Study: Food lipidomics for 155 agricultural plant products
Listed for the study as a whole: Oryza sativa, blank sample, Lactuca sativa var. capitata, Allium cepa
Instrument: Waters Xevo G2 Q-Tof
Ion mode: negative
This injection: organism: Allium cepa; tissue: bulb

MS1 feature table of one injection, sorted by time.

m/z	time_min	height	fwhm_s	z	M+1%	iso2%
322.717	8.26	3.8e2	3	-	-	-
144.882	8.28	5.7e2	4	-	-	-
157.928	8.28	5.1e2	2	-	-	-
187.940	8.28	3.0e2	2	-	-	-
101.934	8.29	3.1e2	1	-	-	-
182.836	8.29	2.2e2	2	-	-	-
672.470	8.29	2.6e2	1	-	-	-
286.756	8.29	1.8e2	2	-	-	-
144.877	8.30	2.9e2	2	-	-	-
124.052	8.30	2.6e2	1	-	-	-
485.285	8.30	2.0e2	3	-	-	-
255.822	8.30	2.2e2	4	-	-	-
159.978	8.30	2.1e2	2	-	-	-
670.454	8.31	4.6e2	7	-	-	-
872.642	8.31	2.0e2	5	-	-	-
324.712	8.31	2.4e2	3	-	-	-
130.039	8.31	1.7e2	3	-	-	-
671.458	8.31	5.9e2	2	-	-	-
197.808	8.31	5.8e2	4	-	-	-
148.046	8.31	5.3e2	2	-	-	-
322.712	8.31	4.7e2	3	-	-	-
137.007	8.31	1.7e2	3	-	-	-
693.459	8.32	6.3e2	4	-	-	-
696.471	8.32	2.6e2	1	-	-	-
195.812	8.33	3.8e2	1	-	-	-
112.998	8.33	2.3e2	4	-	-	-
142.878	8.33	2.0e2	3	-	-	-
136.049	8.33	1.7e2	6	-	-	-
697.480	8.33	4.3e2	1	-	-	-
767.424	8.33	1.9e2	2	-	-	-
286.756	8.33	1.7e2	2	-	-	-
231.932	8.34	2.2e2	2	-	-	-
142.883	8.34	3.2e2	3	-	-	-
691.450	8.35	2.4e2	3	-	-	-
699.491	8.36	1.7e2	3	-	-	-
320.710	8.36	3.1e2	3	-	-	-
107.023	8.36	2.2e2	3	-	-	-
670.458	8.37	3.5e2	2	-	-	-
110.029	8.37	3.1e2	2	-	-	-
134.897	8.38	3.3e2	1	-	-	-
101.931	8.38	2.8e2	2	-	-	-
672.464	8.38	3.5e2	8	-	-	-
137.008	8.38	2.8e2	2	-	-	-
121.038	8.39	2.1e2	1	-	-	-
693.454	8.39	6.1e2	5	-	-	-
691.437	8.40	6.0e2	8	-	-	-
255.822	8.40	2.9e2	2	-	-	-
696.463	8.40	2.1e2	2	-	-	-
142.879	8.40	3.2e2	2	-	-	-
695.472	8.42	3.8e2	7	-	-	-
146.882	8.42	2.6e2	2	-	-	-
698.490	8.42	2.1e2	1	-	-	-
696.484	8.43	1.9e2	2	-	-	-
106.041	8.43	3.5e2	2	-	-	-
194.084	8.43	1.7e2	2	-	-	-
842.587	8.43	1.8e2	1	-	-	-
670.464	8.44	3.9e2	2	-	-	-
485.285	8.44	2.7e2	1	-	-	-
123.057	8.45	3.9e2	5	-	-	-
673.473	8.45	2.1e2	2	-	-	-
101.935	8.45	2.0e2	2	-	-	-
243.951	8.45	2.5e2	2	-	-	-
694.457	8.46	3.2e2	2	-	-	-
157.929	8.46	2.1e2	2	-	-	-
257.821	8.46	3.5e2	2	-	-	-
221.843	8.46	3.4e2	6	-	-	-
261.893	8.46	1.9e2	2	-	-	-
144.923	8.47	3.4e2	2	-	-	-
199.804	8.48	4.3e2	2	-	-	-
148.053	8.48	3.7e2	2	-	-	-
324.712	8.48	3.3e2	4	-	-	-
693.455	8.48	4.4e2	3	-	-	-
127.047	8.49	2.2e2	2	-	-	-
139.001	8.49	1.9e2	2	-	-	-
320.724	8.49	3.6e2	3	-	-	-
694.441	8.50	1.9e2	3	-	-	-
197.809	8.50	5.9e2	2	-	-	-
136.049	8.50	3.4e2	2	-	-	-
696.471	8.50	2.7e2	2	-	-	-
137.035	8.51	2.9e2	3	-	-	-
139.006	8.51	2.5e2	2	-	-	-
692.442	8.51	2.4e2	3	-	-	-
698.483	8.51	1.7e2	2	-	-	-
137.008	8.52	1.8e2	2	-	-	-
673.466	8.52	4.1e2	3	-	-	-
142.879	8.52	3.8e2	4	-	-	-
324.713	8.53	2.4e2	2	-	-	-
182.838	8.54	1.9e2	3	-	-	-
672.466	8.55	4.0e2	3	-	-	-
124.050	8.55	2.0e2	3	-	-	-
694.461	8.55	1.8e2	1	-	-	-
671.463	8.55	5.4e2	3	-	-	-
134.037	8.55	2.0e2	3	-	-	-
671.472	8.56	4.9e2	4	-	-	-
101.935	8.56	2.5e2	2	-	-	-
430.625	8.56	1.7e2	4	-	-	-
695.463	8.57	6.2e2	3	-	-	-
160.842	8.58	4.2e2	2	-	-	-
188.850	8.58	3.3e2	2	-	-	-
261.889	8.58	3.1e2	2	-	-	-
127.050	8.58	1.9e2	3	-	-	-
146.878	8.58	2.0e2	4	-	-	-
219.848	8.58	6.0e2	1	-	-	-
221.842	8.58	3.7e2	4	-	-	-
199.806	8.58	3.2e2	5	-	-	-
485.287	8.59	2.1e2	2	-	-	-
148.051	8.60	1.8e2	3	-	-	-
320.715	8.60	3.8e2	3	-	-	-
187.943	8.60	2.9e2	3	-	-	-
322.713	8.61	4.9e2	5	-	-	-
691.415	8.61	5.4e2	1	-	-	-
117.018	8.61	4.5e2	2	-	-	-
672.463	8.61	2.4e2	2	-	-	-
693.445	8.62	5.4e2	3	-	-	-
106.037	8.62	2.1e2	3	-	-	-
255.817	8.62	2.1e2	1	-	-	-
670.446	8.63	3.0e2	4	-	-	-
286.756	8.63	3.8e2	1	-	-	-
106.043	8.63	2.2e2	6	-	-	-
128.032	8.63	1.9e2	2	-	-	-
142.880	8.63	4.2e2	3	-	-	-
697.485	8.63	3.7e2	2	-	-	-
144.878	8.64	2.1e2	3	-	-	-
671.459	8.65	6.1e2	6	1	45	-
157.930	8.65	2.2e2	3	-	-	-
123.054	8.65	2.2e2	2	-	-	-
699.486	8.65	1.7e2	1	-	-	-
137.038	8.65	1.7e2	2	-	-	-
737.437	8.65	4.5e2	1	-	-	-
146.964	8.65	1.9e2	2	-	-	-
219.846	8.65	4.2e2	6	-	-	-
320.713	8.65	2.8e2	3	-	-	-
694.449	8.65	2.8e2	2	-	-	-
324.710	8.66	3.1e2	2	-	-	-
146.876	8.66	2.2e2	2	-	-	-
182.834	8.66	3.8e2	1	-	-	-
159.974	8.66	3.0e2	1	-	-	-
137.006	8.66	2.9e2	4	-	-	-
754.423	8.66	1.7e2	2	-	-	-
139.009	8.67	3.6e2	2	-	-	-
691.425	8.68	4.2e2	2	-	-	-
148.053	8.68	2.3e2	2	-	-	-
257.819	8.68	4.8e2	1	-	-	-
182.837	8.68	2.1e2	3	-	-	-
322.714	8.70	5.0e2	5	-	-	-
123.056	8.71	2.7e2	1	-	-	-
672.484	8.71	2.3e2	3	1	59	-
255.821	8.71	2.1e2	2	-	-	-
148.053	8.72	2.2e2	3	-	-	-
696.467	8.72	1.7e2	3	-	-	-
693.454	8.73	4.9e2	2	-	-	-
870.626	8.73	3.5e2	3	-	-	-
697.491	8.73	1.9e2	4	-	-	-
130.040	8.74	1.7e2	3	-	-	-
144.880	8.74	5.7e2	4	-	-	-
160.839	8.74	1.7e2	2	-	-	-
767.422	8.74	1.7e2	2	-	-	-
698.483	8.75	1.9e2	4	-	-	-
101.931	8.75	3.7e2	2	-	-	-
671.456	8.75	6.1e2	2	-	-	-
123.051	8.75	2.3e2	3	-	-	-
120.056	8.76	2.1e2	3	-	-	-
320.712	8.76	4.0e2	3	-	-	-
257.819	8.76	1.8e2	2	-	-	-
139.004	8.77	1.8e2	2	-	-	-
199.802	8.77	3.6e2	2	-	-	-
159.980	8.77	2.4e2	2	-	-	-
485.278	8.77	2.0e2	1	-	-	-
697.477	8.78	3.2e2	4	-	-	-
107.025	8.78	1.8e2	3	-	-	-
696.465	8.78	1.9e2	2	-	-	-
673.464	8.79	4.1e2	1	-	-	-
187.941	8.79	2.7e2	7	-	-	-
195.811	8.79	5.1e2	3	-	-	-
320.719	8.79	4.2e2	4	-	-	-
695.456	8.80	4.6e2	3	-	-	-
124.053	8.80	2.2e2	4	-	-	-
144.924	8.80	1.8e2	2	-	-	-
101.933	8.80	2.1e2	5	-	-	-
127.050	8.80	2.0e2	5	-	-	-
670.440	8.81	4.3e2	2	-	-	-
134.033	8.81	1.9e2	6	-	-	-
693.447	8.82	4.0e2	5	-	-	-
231.927	8.82	2.0e2	2	-	-	-
257.816	8.83	3.6e2	2	-	-	-
116.024	8.83	2.1e2	2	-	-	-
134.896	8.83	2.6e2	3	-	-	-
123.057	8.83	2.4e2	5	-	-	-
144.881	8.84	4.4e2	3	-	-	-
322.717	8.84	4.3e2	4	-	-	-
136.050	8.84	3.4e2	2	-	-	-
221.840	8.84	2.7e2	2	-	-	-
159.975	8.84	2.5e2	3	-	-	-
142.882	8.85	3.6e2	3	-	-	-
219.842	8.85	3.5e2	2	-	-	-
255.820	8.85	2.4e2	2	-	-	-
694.453	8.85	2.3e2	6	-	-	-
670.452	8.85	5.1e2	3	-	-	-
195.808	8.86	5.1e2	4	-	-	-
254.870	8.87	1.9e2	3	-	-	-
146.966	8.87	1.9e2	4	-	-	-
197.809	8.88	5.5e2	3	-	-	-
286.756	8.88	3.8e2	3	-	-	-
754.425	8.88	2.2e2	2	-	-	-
120.055	8.88	2.0e2	2	-	-	-
485.273	8.88	2.0e2	2	-	-	-
181.938	8.88	1.9e2	1	-	-	-
691.428	8.88	4.8e2	3	-	-	-
697.471	8.88	3.3e2	2	-	-	-
672.470	8.89	1.9e2	2	-	-	-
219.848	8.89	4.2e2	3	-	-	-
221.842	8.90	3.4e2	3	-	-	-
124.049	8.90	3.2e2	2	-	-	-
101.936	8.90	3.3e2	2	-	-	-
148.047	8.90	2.0e2	3	-	-	-
142.881	8.90	4.6e2	3	-	-	-
199.807	8.90	3.0e2	2	-	-	-
200.859	8.91	1.7e2	3	-	-	-
106.041	8.91	3.5e2	2	-	-	-
693.447	8.92	5.3e2	1	-	-	-
324.716	8.92	2.8e2	4	-	-	-
322.716	8.93	4.2e2	2	-	-	-
318.724	8.93	2.1e2	3	-	-	-
139.051	8.93	2.0e2	1	-	-	-
226.897	8.93	1.7e2	2	-	-	-
159.977	8.94	3.0e2	2	-	-	-
107.022	8.94	2.3e2	2	-	-	-
123.056	8.94	2.5e2	3	-	-	-
142.882	8.95	2.5e2	3	-	-	-
219.846	8.95	2.2e2	2	-	-	-
672.467	8.95	3.2e2	1	-	-	-
137.036	8.95	2.4e2	1	-	-	-
148.050	8.95	2.2e2	4	-	-	-
221.838	8.96	3.8e2	2	-	-	-
195.808	8.96	3.0e2	2	-	-	-
673.472	8.96	2.8e2	2	-	-	-
182.837	8.96	2.3e2	2	-	-	-
692.433	8.97	2.4e2	4	-	-	-
691.442	8.97	5.4e2	3	-	-	-
106.040	8.97	2.7e2	1	-	-	-
130.035	8.98	1.9e2	2	-	-	-
136.050	8.98	2.1e2	3	-	-	-
159.978	8.99	2.6e2	2	-	-	-
199.804	9.00	2.5e2	8	-	-	-
148.048	9.00	1.9e2	2	-	-	-
671.469	9.00	5.3e2	3	-	-	-
485.286	9.00	2.8e2	3	-	-	-
670.442	9.01	4.0e2	2	-	-	-
221.841	9.02	5.1e2	2	-	-	-
137.003	9.02	2.8e2	2	-	-	-
187.942	9.02	2.1e2	4	-	-	-
692.440	9.02	2.0e2	2	-	-	-
144.878	9.02	5.5e2	5	-	-	-
769.416	9.02	2.0e2	2	-	-	-
200.856	9.02	1.8e2	2	-	-	-
695.465	9.03	6.2e2	2	-	-	-
756.452	9.03	2.1e2	3	-	-	-
494.107	9.04	2.3e2	2	-	-	-
692.434	9.05	2.2e2	2	-	-	-
201.959	9.05	2.0e2	1	-	-	-
691.437	9.05	2.3e2	2	-	-	-
130.041	9.05	2.1e2	2	-	-	-
320.714	9.05	2.8e2	3	-	-	-
324.708	9.05	2.6e2	3	-	-	-
670.453	9.07	4.4e2	4	-	-	-
182.837	9.07	2.0e2	2	-	-	-
148.051	9.07	3.6e2	1	-	-	-
107.025	9.07	2.6e2	2	-	-	-
691.422	9.08	3.5e2	2	-	-	-
199.805	9.08	3.3e2	2	-	-	-
162.838	9.09	2.5e2	2	-	-	-
322.717	9.09	5.9e2	3	-	-	-
672.466	9.09	4.1e2	3	-	-	-
106.042	9.09	1.9e2	4	-	-	-
219.843	9.10	4.5e2	7	-	-	-
221.840	9.10	3.4e2	3	-	-	-
693.453	9.10	5.8e2	6	-	-	-
159.974	9.11	2.3e2	6	-	-	-
698.480	9.11	2.2e2	4	-	-	-
197.810	9.11	5.0e2	2	-	-	-
697.479	9.11	3.0e2	6	-	-	-
789.390	9.11	1.7e2	2	-	-	-
201.798	9.12	2.5e2	2	-	-	-
693.441	9.12	4.0e2	4	-	-	-
102.932	9.12	1.8e2	2	-	-	-
255.825	9.12	3.5e2	3	-	-	-
197.807	9.13	5.2e2	4	-	-	-
142.882	9.13	3.8e2	4	-	-	-
769.412	9.13	1.7e2	2	-	-	-
109.042	9.13	6.3e2	2	-	-	-
134.890	9.13	3.4e2	2	-	-	-
148.050	9.13	2.2e2	3	-	-	-
101.934	9.13	2.0e2	3	-	-	-
123.053	9.14	2.0e2	2	-	-	-
124.048	9.14	1.8e2	1	-	-	-
691.436	9.14	5.7e2	2	-	-	-
112.998	9.14	2.4e2	1	-	-	-
199.807	9.14	3.2e2	4	-	-	-
162.837	9.15	2.0e2	2	-	-	-
134.034	9.16	2.2e2	2	-	-	-
195.813	9.17	3.1e2	2	-	-	-
318.716	9.17	2.5e2	2	-	-	-
286.755	9.17	2.4e2	2	-	-	-
159.975	9.18	3.0e2	2	-	-	-
320.721	9.18	6.1e2	2	-	-	-
672.465	9.18	2.5e2	5	-	-	-
221.843	9.18	2.3e2	3	-	-	-
693.454	9.19	4.3e2	4	-	-	-
695.469	9.19	3.6e2	3	-	-	-
142.883	9.19	4.1e2	2	-	-	-
144.883	9.20	2.9e2	3	-	-	-
200.858	9.21	2.3e2	2	-	-	-
109.042	9.21	4.7e2	2	-	-	-
142.879	9.21	4.6e2	2	-	-	-
320.713	9.21	4.1e2	1	-	-	-
255.823	9.21	3.2e2	3	-	-	-
123.049	9.21	1.9e2	4	-	-	-
101.935	9.22	3.3e2	1	-	-	-
697.492	9.22	2.3e2	3	-	-	-
146.964	9.23	2.1e2	1	-	-	-
150.066	9.23	2.6e2	2	-	-	-
692.439	9.23	2.4e2	4	-	-	-
693.446	9.24	4.2e2	2	-	-	-
127.054	9.24	1.7e2	3	-	-	-
671.460	9.24	6.2e2	2	-	-	-
197.802	9.24	4.2e2	4	-	-	-
137.035	9.24	1.9e2	3	-	-	-
159.974	9.24	1.7e2	1	-	-	-
697.470	9.24	4.1e2	1	-	-	-
694.463	9.25	2.2e2	2	-	-	-
695.465	9.25	4.1e2	4	-	-	-
142.881	9.26	4.4e2	3	-	-	-
672.456	9.26	1.8e2	3	-	-	-
324.965	9.26	3.5e2	2	-	-	-
106.041	9.26	3.2e2	5	-	-	-
123.054	9.26	2.8e2	2	-	-	-
695.459	9.26	2.6e2	3	-	-	-
286.755	9.26	2.5e2	2	-	-	-
219.840	9.27	3.0e2	1	-	-	-
134.034	9.27	2.3e2	3	-	-	-
322.711	9.27	5.3e2	3	-	-	-
670.457	9.27	5.3e2	2	-	-	-
187.941	9.27	4.4e2	1	-	-	-
195.812	9.28	3.6e2	3	-	-	-
159.976	9.28	2.2e2	2	-	-	-
257.822	9.28	2.1e2	1	-	-	-
697.480	9.29	2.7e2	3	-	-	-
256.870	9.29	1.7e2	2	-	-	-
146.965	9.29	3.2e2	2	-	-	-
144.880	9.30	4.3e2	7	-	-	-
318.717	9.30	2.1e2	4	-	-	-
167.877	9.31	2.4e2	2	-	-	-
231.932	9.31	2.2e2	2	-	-	-
181.936	9.31	2.0e2	3	-	-	-
148.050	9.31	2.8e2	2	-	-	-
216.911	9.31	2.5e2	1	-	-	-
695.465	9.32	4.4e2	3	-	-	-
127.051	9.32	2.3e2	2	-	-	-
123.056	9.32	3.2e2	3	-	-	-
182.837	9.32	2.3e2	2	-	-	-
139.004	9.32	1.9e2	1	-	-	-
195.810	9.33	4.6e2	1	-	-	-
144.877	9.33	1.8e2	2	-	-	-
691.437	9.34	3.4e2	3	-	-	-
169.875	9.34	2.4e2	3	-	-	-
197.808	9.34	5.4e2	3	-	-	-
693.446	9.34	3.9e2	2	-	-	-
120.054	9.34	2.7e2	1	-	-	-
101.932	9.34	2.2e2	1	-	-	-
320.719	9.34	3.9e2	4	-	-	-
138.021	9.34	2.8e2	3	-	-	-
673.478	9.34	2.4e2	4	-	-	-
430.630	9.34	1.8e2	2	-	-	-
842.587	9.35	1.9e2	4	-	-	-
112.996	9.35	1.9e2	3	-	-	-
102.929	9.35	3.0e2	2	-	-	-
286.751	9.35	2.7e2	3	-	-	-
139.052	9.36	1.9e2	2	-	-	-
219.844	9.36	3.6e2	1	-	-	-
699.485	9.37	2.2e2	2	-	-	-
691.430	9.37	4.2e2	5	-	-	-
199.800	9.37	1.8e2	2	-	-	-
106.042	9.37	3.3e2	2	-	-	-
195.815	9.37	2.6e2	3	-	-	-
124.051	9.37	1.8e2	3	-	-	-
107.027	9.38	2.5e2	3	-	-	-
182.837	9.38	2.9e2	5	-	-	-
187.941	9.39	2.8e2	2	-	-	-
693.453	9.40	4.7e2	3	-	-	-
139.003	9.40	2.0e2	3	-	-	-
137.034	9.40	2.0e2	4	-	-	-
162.891	9.42	3.3e2	2	-	-	-
124.048	9.42	2.6e2	2	-	-	-
134.035	9.42	1.7e2	3	-	-	-
670.450	9.42	5.1e2	4	-	-	-
673.482	9.42	2.0e2	2	-	-	-
144.882	9.43	4.5e2	4	-	-	-
255.819	9.43	2.4e2	3	-	-	-
263.884	9.43	2.4e2	2	-	-	-
672.463	9.43	2.2e2	2	-	-	-
